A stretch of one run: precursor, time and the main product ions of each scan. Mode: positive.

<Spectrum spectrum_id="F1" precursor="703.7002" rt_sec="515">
<masses>352.355 353.358 270.279 563.462 453.222</masses>
<heights>100.00 22.53 17.14 5.44 4.06</heights>
</Spectrum>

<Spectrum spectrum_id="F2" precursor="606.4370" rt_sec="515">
<masses>276.160 258.152 434.294 235.132 336.178 217.125 190.128 322.160 494.303 364.185 217.157 277.161 295.208 337.173 294.171 236.134 365.156 304.153 218.118 382.184 365.183 163.144 219.146 234.138 191.123 435.301 193.122 604.424 278.172 245.115 352.057 264.108 159.084 323.149 604.579 208.093</masses>
<heights>100.00 78.76 55.52 50.29 50.10 44.38 24.06 23.32 19.36 18.91 17.71 14.95 14.12 12.71 11.96 11.66 10.91 10.24 9.86 9.86 9.56 9.34 9.34 9.12 8.67 8.67 8.59 8.59 8.22 8.15 7.92 7.77 7.62 7.55 7.55 7.48</heights>
</Spectrum>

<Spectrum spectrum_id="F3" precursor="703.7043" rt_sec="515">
<masses>352.358 579.360 327.083 270.282 453.218 353.361 563.459 350.342 603.539 271.283 381.305 564.468 454.217 564.511 364.359 580.372 604.530 95.090 251.042 365.354 217.105 105.070 455.225</masses>
<heights>100.00 29.66 21.40 20.52 19.70 18.93 15.55 11.99 10.70 9.30 7.34 7.17 6.43 6.35 5.78 5.46 5.26 5.07 5.07 4.75 4.55 4.25 4.25</heights>
</Spectrum>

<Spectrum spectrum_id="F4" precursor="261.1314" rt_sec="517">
<masses>261.134 185.105 202.872 229.168 220.151 119.085 245.117 229.129 196.096</masses>
<heights>100.00 17.70 15.09 14.49 13.68 13.28 13.07 12.48 5.23</heights>
</Spectrum>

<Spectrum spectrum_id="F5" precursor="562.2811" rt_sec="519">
<masses>247.203 562.285 248.209 356.109 233.152 395.294 189.125</masses>
<heights>100.00 20.83 18.81 9.83 7.58 6.99 5.70</heights>
</Spectrum>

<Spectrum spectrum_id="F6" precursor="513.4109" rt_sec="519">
<masses>513.415 279.159 143.099 237.124 117.064 293.186 279.183 263.072 153.119 251.097 278.152 287.166 289.207 313.180 189.114 358.170 216.921 356.118 147.115 147.078 510.511 355.126 146.112 183.237 349.252 452.535 511.458 243.130 294.073 327.268 412.083 345.143 288.070 511.512 414.349 350.280</masses>
<heights>100.00 3.34 3.22 2.94 2.84 2.54 2.49 2.42 2.37 2.22 2.15 2.15 2.04 2.04 1.87 1.87 1.80 1.80 1.77 1.75 1.70 1.57 1.55 1.55 1.52 1.52 1.52 1.50 1.42 1.42 1.35 1.32 1.27 1.22 1.07 1.05</heights>
</Spectrum>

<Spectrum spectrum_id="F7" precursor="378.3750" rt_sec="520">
<masses>378.374 135.029 100.080 261.254 153.131 121.104 114.095 153.035 180.179 296.296 101.079 376.288 167.991 298.321 97.103 376.329 194.121 294.280 138.136 125.101 125.085 203.146 208.212 241.226 262.266 128.107 320.154 149.133 165.079 224.209 256.259 358.246 191.158 359.180 184.161 280.280</masses>
<heights>100.00 24.11 23.45 23.23 18.68 14.77 14.11 12.49 12.16 11.51 10.97 10.75 10.64 10.42 10.10 10.10 9.99 9.77 9.66 9.01 8.58 8.58 8.58 8.14 8.14 7.60 7.60 7.49 7.49 7.49 7.17 7.17 6.95 6.73 6.62 6.62</heights>
</Spectrum>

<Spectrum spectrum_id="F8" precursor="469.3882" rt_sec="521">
<masses>469.382 240.231 268.267 284.802 287.157 332.228 242.076 187.093 370.193 316.103 302.206 385.162 376.300 223.135 269.267 371.198 235.102 274.249 386.391 466.240 465.518 467.258 334.262 397.285 467.823 345.063 315.839</masses>
<heights>100.00 23.00 16.93 7.93 7.93 7.67 7.49 7.40 7.31 7.13 6.68 6.51 6.24 6.15 6.15 5.97 5.70 5.70 5.53 5.35 4.99 4.37 4.28 4.19 4.01 2.49 2.41</heights>
</Spectrum>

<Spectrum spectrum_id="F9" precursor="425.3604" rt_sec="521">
<masses>425.359 191.141 260.024 197.049 316.081 187.166 151.154 153.076 383.303 161.141 128.110 302.126 260.048 227.219 166.044 207.167 206.003 208.021 281.123 381.284 311.223 178.976 134.099 131.159 377.021 309.116 423.138 388.253 314.175 299.046 423.265 200.975</masses>
<heights>100.00 22.23 10.40 9.74 9.35 8.97 8.87 8.59 8.30 8.20 7.54 7.35 7.25 7.16 7.06 7.06 6.68 6.49 6.30 6.11 6.01 5.82 5.44 5.25 5.25 5.15 4.96 4.87 4.77 3.72 3.44 3.05</heights>
</Spectrum>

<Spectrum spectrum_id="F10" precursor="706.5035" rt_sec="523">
<masses>367.283 579.348 327.072 453.216 564.509 563.495 381.299 580.338 199.961 368.278 565.506 294.277 580.405 251.230 149.129 454.216 109.100 251.045 95.089 356.068 604.538 135.115 611.459 95.119 325.262 565.430 607.480 333.340 107.088 419.309 704.484 313.286 301.056 547.472 145.099 702.785</masses>
<heights>100.00 80.91 48.24 47.63 40.87 35.84 29.61 26.39 22.02 20.35 15.50 14.00 13.53 12.68 11.55 11.43 11.19 10.29 10.11 9.16 9.09 9.04 8.14 7.96 7.30 7.00 6.94 6.76 6.64 6.64 6.34 6.22 6.16 6.16 5.87 5.80</heights>
</Spectrum>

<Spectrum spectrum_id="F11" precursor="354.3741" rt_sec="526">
<masses>354.370 284.298 285.306 270.285 271.289 285.262 199.971 228.233 338.280 172.176 185.152 201.969 102.092 139.115 312.348 270.323 99.095</masses>
<heights>100.00 38.50 11.70 7.19 3.15 2.28 2.24 2.00 1.95 1.93 1.89 1.80 1.77 1.73 1.67 1.64 1.58</heights>
</Spectrum>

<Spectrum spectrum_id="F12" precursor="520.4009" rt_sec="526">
<masses>250.148 191.107 520.397 296.151 251.152 278.145 408.271 149.097 232.122 190.127 173.108 208.134 168.001 209.122 409.290 188.117 279.150 133.100 219.105 408.307 181.121 163.112</masses>
<heights>100.00 29.39 26.39 16.94 15.03 14.93 10.49 9.29 8.64 7.04 6.79 6.05 5.89 5.77 5.52 5.49 4.47 4.41 4.32 4.26 4.14 4.01</heights>
</Spectrum>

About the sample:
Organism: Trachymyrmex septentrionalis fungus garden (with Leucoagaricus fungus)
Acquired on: maXis
Latitude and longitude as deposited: 35.86 N, 78.76 W
Setting: North Carolina (colony collection site)
Extract: dichloromethane-methanol 2:1
Material: fungus garden
Method: UPLC C18 reversed phase, maXis Q-TOF, ESI positive
Health: healthy
Data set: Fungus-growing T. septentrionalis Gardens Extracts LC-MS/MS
